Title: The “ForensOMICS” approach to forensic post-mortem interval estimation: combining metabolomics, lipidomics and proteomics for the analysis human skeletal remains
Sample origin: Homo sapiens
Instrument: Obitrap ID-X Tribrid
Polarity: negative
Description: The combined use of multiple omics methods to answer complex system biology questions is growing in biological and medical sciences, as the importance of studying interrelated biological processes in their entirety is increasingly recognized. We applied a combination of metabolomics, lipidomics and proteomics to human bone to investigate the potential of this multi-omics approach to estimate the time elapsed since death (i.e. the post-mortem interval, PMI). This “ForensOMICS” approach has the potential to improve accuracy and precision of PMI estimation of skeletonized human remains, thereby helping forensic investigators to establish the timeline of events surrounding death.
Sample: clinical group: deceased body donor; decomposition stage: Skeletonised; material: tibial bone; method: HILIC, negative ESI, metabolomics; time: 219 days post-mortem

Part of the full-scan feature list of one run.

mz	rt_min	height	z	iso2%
701.606	7.17	4.0e4	-	-
791.594	7.17	3.0e4	-	-
511.173	7.18	8.1e4	1	-
531.370	7.18	7.5e4	-	-
644.379	7.18	6.2e4	-	-
683.311	7.18	3.2e4	-	-
718.363	7.18	2.8e4	-	-
727.435	7.19	3.3e4	-	-
790.557	7.19	2.9e4	-	-
655.360	7.19	2.8e4	-	-
807.426	7.19	2.7e4	-	-
685.339	7.20	3.7e4	-	-
468.895	7.20	2.9e4	-	-
788.586	7.21	7.1e4	1	-
489.285	7.21	3.2e4	-	-
708.824	7.21	2.9e4	-	-
772.374	7.22	1.2e5	1	35
705.438	7.22	1.2e5	1	-
630.471	7.22	9.7e4	1	-
1123.713	7.22	6.2e4	1	-
676.559	7.22	6.1e4	1	-
797.397	7.22	5.2e4	-	-
599.327	7.22	4.6e4	-	-
421.278	7.22	3.8e4	-	-
697.574	7.22	3.5e4	1	-
799.426	7.22	3.3e4	-	-
500.850	7.22	2.9e4	-	-
383.144	7.23	3.5e4	-	-
696.460	7.24	1.4e5	1	34
649.542	7.24	7.1e4	-	-
816.573	7.24	6.1e4	1	-
723.478	7.24	5.4e4	1	-
605.334	7.24	5.0e4	-	-
654.529	7.24	3.7e4	-	-
827.749	7.25	1.6e5	-	-
942.837	7.25	1.2e5	-	-
675.542	7.25	1.1e5	-	-
752.565	7.25	2.8e4	-	-
888.619	7.26	1.5e5	1	21
773.543	7.26	9.3e4	1	-
680.526	7.26	9.1e4	1	-
531.453	7.26	8.4e4	1	36
794.611	7.26	6.8e4	1	-
964.625	7.26	3.8e4	-	-
580.451	7.26	3.6e4	-	-
655.458	7.26	3.0e4	-	-
621.421	7.26	2.9e4	-	-
631.450	7.27	1.5e5	1	-
699.437	7.27	7.6e4	-	-
607.504	7.27	7.5e4	1	-
703.537	7.27	4.7e4	1	-
553.435	7.27	4.1e4	-	-
625.432	7.27	3.1e4	-	-
690.505	7.28	1.0e5	1	-
828.752	7.28	9.9e4	1	-
767.425	7.28	6.8e4	1	-
991.959	7.28	6.4e4	1	-
700.442	7.28	5.5e4	1	-
835.411	7.28	3.8e4	-	-
761.407	7.28	3.0e4	-	-
941.835	7.29	1.6e5	-	-
489.393	7.29	1.3e5	1	12
636.479	7.29	9.8e4	1	-
899.788	7.29	7.3e4	1	-
963.622	7.29	7.0e4	-	-
682.521	7.29	6.9e4	1	-
609.462	7.29	6.8e4	-	-
943.839	7.29	5.5e4	-	-
1018.973	7.29	4.6e4	1	-
651.368	7.29	4.2e4	-	-
823.605	7.30	1.6e5	1	40
712.480	7.30	1.5e5	1	19
666.490	7.30	1.4e5	1	-
631.524	7.30	1.1e5	1	-
914.744	7.30	7.4e4	1	-
768.596	7.30	4.5e4	-	-
920.597	7.30	3.8e4	-	-
901.622	7.30	3.7e4	1	-
642.528	7.30	3.6e4	-	-
878.552	7.30	3.2e4	-	-
518.300	7.30	3.0e4	-	-
552.497	7.31	9.5e4	1	-
467.445	7.31	6.0e4	1	-
831.560	7.31	4.2e4	-	-
1020.612	7.31	3.1e4	-	-
637.513	7.32	5.2e4	1	-
936.560	7.32	3.1e4	-	-
546.463	7.32	3.1e4	-	-
665.473	7.32	3.1e4	-	-
868.573	7.33	1.0e5	1	-
556.492	7.33	8.9e4	1	-
638.453	7.33	7.1e4	1	39
947.610	7.33	5.7e4	1	-
798.593	7.33	5.3e4	-	-
755.350	7.33	4.0e4	-	-
933.566	7.33	3.7e4	-	-
769.598	7.33	3.0e4	-	-
790.558	7.34	9.8e4	1	49
921.595	7.34	5.1e4	-	-
1019.608	7.34	5.0e4	-	-
770.492	7.34	1.1e5	1	-
808.622	7.34	9.9e4	1	-
728.625	7.34	7.3e4	1	-
849.573	7.34	4.8e4	1	-
906.466	7.34	4.4e4	-	-
1032.755	7.34	3.9e4	-	-
903.748	7.34	3.8e4	-	-
754.580	7.34	3.5e4	-	-
650.489	7.34	3.3e4	-	-
941.593	7.34	3.0e4	-	-
699.542	7.35	9.0e4	1	-
989.638	7.35	4.5e4	-	-
940.644	7.35	4.5e4	1	-
626.534	7.36	1.2e5	1	-
797.590	7.36	1.2e5	-	-
500.430	7.36	8.1e4	1	-
594.508	7.36	6.8e4	1	-
838.479	7.36	4.7e4	-	-
820.618	7.36	3.7e4	-	-
561.345	7.36	3.4e4	-	-
814.657	7.37	8.3e4	1	-
643.525	7.37	4.0e4	-	-
871.608	7.37	3.6e4	-	-
875.607	7.37	3.6e4	-	-
799.590	7.37	3.4e4	-	-
1033.758	7.37	3.3e4	-	-
797.509	7.37	3.2e4	-	-
793.594	7.38	4.8e4	-	-
694.472	7.38	4.4e4	-	-
814.547	7.38	3.6e4	-	-
815.551	7.38	3.4e4	-	-
990.640	7.38	3.3e4	-	-
859.650	7.39	9.4e4	1	-
589.427	7.39	3.8e4	-	-
584.481	7.39	3.6e4	-	-
669.544	7.39	3.1e4	-	-
563.429	7.39	3.0e4	-	-
927.638	7.39	2.9e4	-	-
934.643	7.39	2.7e4	1	-
570.463	7.40	1.4e5	1	20
778.560	7.40	1.2e5	1	36
597.483	7.40	6.9e4	-	-
796.508	7.40	4.3e4	-	-
701.606	7.40	3.1e4	-	-
583.511	7.41	6.2e4	-	-
742.537	7.41	3.5e4	-	-
624.518	7.42	5.6e4	-	-
560.347	7.43	1.3e5	-	-
548.510	7.43	1.2e5	-	-
967.850	7.43	8.6e4	1	-
657.466	7.43	6.6e4	-	-
682.519	7.43	5.6e4	-	-
853.765	7.43	5.3e4	1	38
794.545	7.43	4.1e4	-	-
470.419	7.43	3.3e4	-	-
698.578	7.43	3.3e4	-	-
662.509	7.43	3.0e4	-	-
925.803	7.43	2.7e4	-	-
801.562	7.44	1.6e5	1	-
631.524	7.44	1.1e5	1	-
570.508	7.44	1.1e5	1	-
841.566	7.44	6.3e4	1	-
560.479	7.44	4.5e4	-	-
851.597	7.44	4.3e4	-	-
820.564	7.44	4.3e4	1	-
460.391	7.44	3.9e4	-	-
609.526	7.44	3.3e4	-	-
377.299	7.44	3.2e4	-	-
561.484	7.44	2.9e4	-	-
557.468	7.44	2.8e4	-	-
713.558	7.45	3.1e4	-	-
1008.533	7.45	2.9e4	-	-
843.580	7.46	1.6e5	1	15
911.568	7.46	6.1e4	1	-
625.520	7.46	3.9e4	-	-
706.542	7.46	3.5e4	1	-
979.554	7.46	3.2e4	-	-
940.546	7.47	6.6e4	1	-
595.447	7.47	4.1e4	1	49
572.341	7.47	3.3e4	-	-
725.453	7.47	3.2e4	-	-
787.554	7.47	3.2e4	-	-
839.620	7.48	1.2e5	1	-
961.625	7.48	7.0e4	1	-
864.639	7.48	4.3e4	1	-
770.567	7.48	2.8e4	-	-
375.255	7.48	2.8e4	-	-
676.525	7.49	8.3e4	1	-
915.636	7.49	6.3e4	1	-
965.636	7.49	2.7e4	-	-
902.744	7.50	1.0e5	1	-
440.284	7.50	3.6e4	-	-
587.429	7.50	2.9e4	-	-
536.388	7.50	2.8e4	-	-
473.398	7.51	1.6e5	1	-
838.623	7.51	1.3e5	-	-
720.504	7.51	9.8e4	1	-
788.587	7.51	2.8e4	-	-
509.374	7.52	1.3e5	1	34
732.513	7.52	5.2e4	1	-
935.611	7.52	5.2e4	-	-
898.575	7.53	1.5e5	1	19
966.562	7.53	6.2e4	-	-
889.621	7.53	5.9e4	-	-
535.383	7.53	4.7e4	-	-
884.734	7.53	3.5e4	-	-
811.605	7.54	1.6e5	1	42
771.611	7.54	4.2e4	1	-
725.606	7.55	1.3e5	1	-
673.559	7.55	7.4e4	1	-
411.268	7.55	4.2e4	-	-
910.634	7.55	3.9e4	-	-
743.616	7.55	3.7e4	-	-
827.626	7.55	3.1e4	-	-
801.609	7.56	8.4e4	1	-
825.532	7.56	5.4e4	-	-
583.388	7.56	4.8e4	1	-
623.523	7.56	3.8e4	-	-
758.492	7.56	3.1e4	-	-
757.547	7.57	1.3e5	1	-
651.497	7.57	6.5e4	1	-
892.613	7.57	4.6e4	1	-
893.518	7.57	4.5e4	-	-
755.540	7.58	4.4e4	-	-
441.279	7.59	4.1e4	-	-
790.602	7.59	3.9e4	1	-
777.458	7.59	3.3e4	-	-
509.492	7.60	9.3e4	1	-
681.505	7.60	4.6e4	-	-
730.538	7.60	3.7e4	-	-
928.761	7.60	3.6e4	1	-
574.477	7.60	3.2e4	-	-
662.509	7.60	3.1e4	-	-
1169.252	7.61	1.0e5	1	-
663.565	7.61	9.6e4	1	-
1167.253	7.61	8.1e4	1	-
570.508	7.61	6.5e4	1	-
701.607	7.61	3.4e4	-	-
810.523	7.62	9.7e4	1	18
1138.278	7.62	3.9e4	1	80
640.549	7.62	3.2e4	-	-
852.494	7.63	7.0e4	1	-
1046.770	7.63	7.0e4	1	-
878.509	7.63	3.9e4	-	-
756.550	7.64	1.4e5	-	-
784.507	7.64	1.3e5	1	-
765.633	7.64	1.1e5	1	-
902.635	7.64	4.0e4	1	-
824.540	7.64	2.8e4	-	-
573.523	7.65	4.4e4	-	-
630.520	7.65	2.8e4	-	-
774.484	7.66	8.2e4	-	-
919.596	7.66	4.7e4	-	-
603.569	7.66	2.9e4	-	-
612.387	7.66	3.3e4	-	-
867.631	7.66	3.1e4	-	-
600.520	7.68	1.3e5	-	-
601.523	7.68	8.7e4	1	-
606.322	7.68	6.6e4	-	-
617.508	7.68	4.4e4	-	-
876.618	7.68	4.0e4	-	-
1071.683	7.68	3.4e4	1	-
792.582	7.68	3.2e4	-	-
658.366	7.68	3.1e4	-	-
689.582	7.68	3.0e4	-	-
668.505	7.68	3.0e4	-	-
590.489	7.69	1.4e5	1	34
796.594	7.69	5.0e4	-	-
877.550	7.69	5.0e4	-	-
843.566	7.69	3.6e4	1	-
802.584	7.69	2.7e4	-	-
886.750	7.70	1.5e5	1	22
598.427	7.70	7.9e4	1	-
723.532	7.70	6.9e4	1	-
775.579	7.70	6.0e4	1	-
605.476	7.70	6.0e4	1	-
621.470	7.70	4.3e4	-	-
714.496	7.70	3.5e4	-	-
972.713	7.70	3.0e4	-	-
586.501	7.71	3.6e4	-	-
578.552	7.71	3.4e4	-	-
629.553	7.72	1.1e5	1	-
977.637	7.72	1.1e5	1	21
536.503	7.72	1.0e5	-	-
616.428	7.72	9.5e4	-	-
595.485	7.72	8.1e4	1	-
669.311	7.72	7.6e4	1	28
830.685	7.72	3.0e4	-	-
713.470	7.72	2.9e4	-	-
727.621	7.73	1.6e5	1	-
676.515	7.73	1.2e5	1	-
648.485	7.73	8.8e4	1	-
694.490	7.73	8.1e4	1	-
619.524	7.73	5.3e4	-	-
620.520	7.73	5.1e4	-	-
831.559	7.73	4.9e4	-	-
840.565	7.73	4.9e4	-	-
1033.624	7.73	4.9e4	1	-
729.552	7.73	4.9e4	-	-
690.533	7.73	3.8e4	-	-
818.588	7.74	1.1e5	1	25
618.426	7.74	9.2e4	1	-
938.660	7.74	5.2e4	1	-
1120.017	7.74	5.2e4	1	-
762.562	7.74	4.2e4	-	-
634.470	7.74	3.9e4	-	-
683.504	7.74	3.0e4	-	-
814.570	7.76	5.0e4	1	-
617.431	7.76	4.6e4	-	-
626.537	7.76	1.1e5	-	-
1003.653	7.76	6.1e4	1	-
822.610	7.76	3.3e4	-	-
364.876	7.76	2.7e4	-	-
509.492	7.77	1.5e5	1	-
612.518	7.77	1.5e5	1	15
777.609	7.77	9.3e4	1	-
602.490	7.77	8.1e4	1	23
697.575	7.77	7.2e4	1	-
873.607	7.77	5.3e4	-	-
712.531	7.77	3.5e4	-	-
729.631	7.77	3.2e4	-	-
629.508	7.77	3.0e4	-	-
634.516	7.78	1.5e5	1	28
570.508	7.78	1.1e5	1	-
616.505	7.78	5.2e4	-	-
832.563	7.78	3.5e4	-	-
651.531	7.78	3.1e4	-	-
577.482	7.78	2.9e4	-	-
704.520	7.79	9.9e4	1	-
560.479	7.79	5.2e4	1	-
658.560	7.80	1.5e5	1	15
535.507	7.80	1.3e5	-	-
798.423	7.80	6.0e4	-	-
675.550	7.80	4.8e4	-	-
874.610	7.80	3.9e4	1	-
573.523	7.80	3.7e4	-	-
743.616	7.80	3.4e4	-	-
769.447	7.80	3.2e4	-	-
775.549	7.80	3.2e4	-	-
648.532	7.81	1.0e5	1	36
627.538	7.81	7.3e4	-	-
912.766	7.81	3.9e4	-	-
726.547	7.81	3.3e4	-	-
749.547	7.82	1.1e5	1	17
652.561	7.82	1.1e5	1	-
873.666	7.82	9.1e4	1	-
721.409	7.82	5.5e4	-	-
724.869	7.82	3.4e4	-	-
887.460	7.82	3.3e4	-	-
787.605	7.82	3.0e4	-	-
703.560	7.82	2.8e4	-	-
625.542	7.83	1.3e5	-	-
830.588	7.83	1.1e5	1	-
636.824	7.83	2.9e4	-	-
439.281	7.84	8.7e4	-	-
960.713	7.84	5.5e4	1	-
810.716	7.84	3.2e4	1	-
723.500	7.85	7.5e4	1	-
844.602	7.85	5.4e4	-	-
404.289	7.85	3.6e4	-	-
741.600	7.85	3.6e4	-	-
790.403	7.85	3.5e4	-	-
466.171	7.85	2.9e4	-	-
921.708	7.85	2.9e4	-	-
681.521	7.86	7.1e4	1	-
614.489	7.86	6.7e4	-	-
484.328	7.86	5.0e4	-	-
689.557	7.86	4.3e4	-	-
913.602	7.86	3.7e4	-	-
802.581	7.86	2.9e4	-	-
523.507	7.86	2.7e4	-	-
624.518	7.87	1.3e5	-	-
753.544	7.87	8.7e4	-	-
561.523	7.87	8.1e4	1	-
537.486	7.87	7.3e4	-	-
798.522	7.87	6.9e4	1	-
771.583	7.87	3.9e4	-	-
815.625	7.87	3.2e4	-	-
866.510	7.87	2.8e4	-	-
745.568	7.87	2.7e4	-	-
563.502	7.88	1.5e5	1	-
696.536	7.88	1.2e5	1	-
607.455	7.88	6.0e4	1	-
667.560	7.88	3.9e4	-	-
613.423	7.88	3.5e4	1	-
597.426	7.88	3.4e4	-	-
847.651	7.88	3.2e4	-	-
848.654	7.88	2.8e4	-	-
582.543	7.89	5.0e4	1	-
711.459	7.90	5.0e4	1	42
651.562	7.90	4.7e4	-	-
538.490	7.90	2.9e4	-	-
734.520	7.90	2.9e4	-	-
545.455	7.91	1.4e5	1	-
789.609	7.91	5.7e4	1	-
782.612	7.91	5.1e4	1	-
801.570	7.91	3.4e4	-	-
661.586	7.92	9.2e4	1	-
356.279	7.93	8.9e4	1	-
617.585	7.93	5.2e4	1	-
